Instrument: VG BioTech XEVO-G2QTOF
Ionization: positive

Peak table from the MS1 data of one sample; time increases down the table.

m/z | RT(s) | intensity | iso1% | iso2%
195.996 | 532 | 1.2e2 | - | -
335.194 | 532 | 1.5e2 | - | -
158.958 | 533 | 2.4e2 | - | -
153.124 | 533 | 1.2e2 | - | -
199.171 | 533 | 1.5e2 | - | -
224.159 | 533 | 3.4e2 | - | -
156.993 | 534 | 2.3e2 | - | -
94.045 | 534 | 1.5e2 | - | -
165.984 | 534 | 1.4e2 | - | -
141.985 | 534 | 2.2e2 | - | -
163.042 | 534 | 1.5e2 | - | -
121.065 | 534 | 1.8e2 | - | -
279.233 | 534 | 2.3e2 | - | -
223.987 | 535 | 2.5e2 | - | -
113.017 | 535 | 2.5e2 | - | -
130.051 | 535 | 2.0e2 | - | -
115.961 | 535 | 1.3e2 | - | -
151.035 | 535 | 1.3e2 | - | -
140.996 | 536 | 2.4e2 | - | -
91.502 | 536 | 2.2e2 | - | -
648.201 | 536 | 1.7e2 | - | -
190.954 | 536 | 1.5e2 | - | -
130.048 | 536 | 1.7e2 | - | -
297.246 | 537 | 2.3e2 | - | -
157.999 | 537 | 1.5e2 | - | -
147.927 | 537 | 1.5e2 | - | -
158.002 | 537 | 2.6e2 | - | -
945.367 | 537 | 1.7e2 | - | -
353.210 | 537 | 1.5e2 | - | -
121.066 | 537 | 1.5e2 | - | -
182.963 | 537 | 1.4e2 | - | -
94.045 | 537 | 1.2e2 | - | -
149.930 | 537 | 1.6e2 | - | -
110.019 | 537 | 1.8e2 | - | -
169.976 | 537 | 1.4e2 | - | -
355.286 | 538 | 1.7e2 | - | -
251.137 | 538 | 2.9e2 | - | -
163.039 | 538 | 2.4e2 | - | -
130.010 | 538 | 1.6e2 | - | -
945.371 | 538 | 1.4e2 | - | -
176.088 | 538 | 1.2e2 | - | -
130.968 | 538 | 1.2e2 | - | -
335.207 | 539 | 1.2e2 | - | -
297.242 | 539 | 3.6e2 | - | -
335.200 | 539 | 1.6e2 | - | -
648.207 | 539 | 1.4e2 | - | -
655.238 | 539 | 2.1e2 | - | -
160.094 | 539 | 1.7e2 | - | -
225.176 | 539 | 1.3e2 | - | -
112.518 | 541 | 2.7e2 | - | -
158.960 | 541 | 2.2e2 | - | -
110.020 | 541 | 2.1e2 | - | -
176.090 | 541 | 1.8e2 | - | -
130.052 | 541 | 2.1e2 | - | -
149.928 | 541 | 1.3e2 | - | -
91.501 | 541 | 2.1e2 | - | -
151.034 | 542 | 1.3e2 | - | -
85.076 | 542 | 1.2e2 | - | -
113.101 | 542 | 1.2e2 | - | -
188.958 | 542 | 2.3e2 | - | -
121.066 | 542 | 1.6e2 | - | -
213.184 | 542 | 1.2e2 | - | -
186.981 | 542 | 3.2e2 | - | -
190.959 | 542 | 1.6e2 | - | -
147.930 | 543 | 1.3e2 | - | -
148.059 | 543 | 1.7e2 | - | -
131.532 | 543 | 2.2e2 | - | -
112.519 | 543 | 2.6e2 | - | -
158.001 | 543 | 2.3e2 | - | -
90.503 | 544 | 4.0e2 | - | -
223.985 | 544 | 1.4e2 | - | -
165.983 | 544 | 1.2e2 | - | -
113.017 | 544 | 2.8e2 | - | -
227.200 | 544 | 1.2e2 | - | -
91.504 | 544 | 1.9e2 | - | -
176.091 | 544 | 1.5e2 | - | -
149.932 | 544 | 1.8e2 | - | -
106.086 | 544 | 1.2e2 | - | -
186.982 | 544 | 3.2e2 | - | -
337.272 | 544 | 2.3e2 | - | -
140.995 | 545 | 2.0e2 | - | -
223.988 | 545 | 1.8e2 | - | -
251.140 | 545 | 1.7e2 | - | -
251.129 | 545 | 1.5e2 | - | -
130.008 | 545 | 2.0e2 | - | -
99.078 | 545 | 1.3e2 | - | -
112.516 | 546 | 1.4e2 | - | -
182.986 | 546 | 1.2e2 | - | -
279.238 | 546 | 1.8e2 | - | -
141.982 | 546 | 2.8e2 | - | -
188.959 | 546 | 2.6e2 | - | -
163.035 | 546 | 2.3e2 | - | -
147.929 | 546 | 1.8e2 | - | -
648.209 | 546 | 1.8e2 | - | -
171.149 | 546 | 1.3e2 | - | -
110.017 | 546 | 1.3e2 | - | -
156.991 | 547 | 1.8e2 | - | -
151.035 | 547 | 1.5e2 | - | -
639.238 | 547 | 1.4e2 | - | -
160.093 | 547 | 1.2e2 | - | -
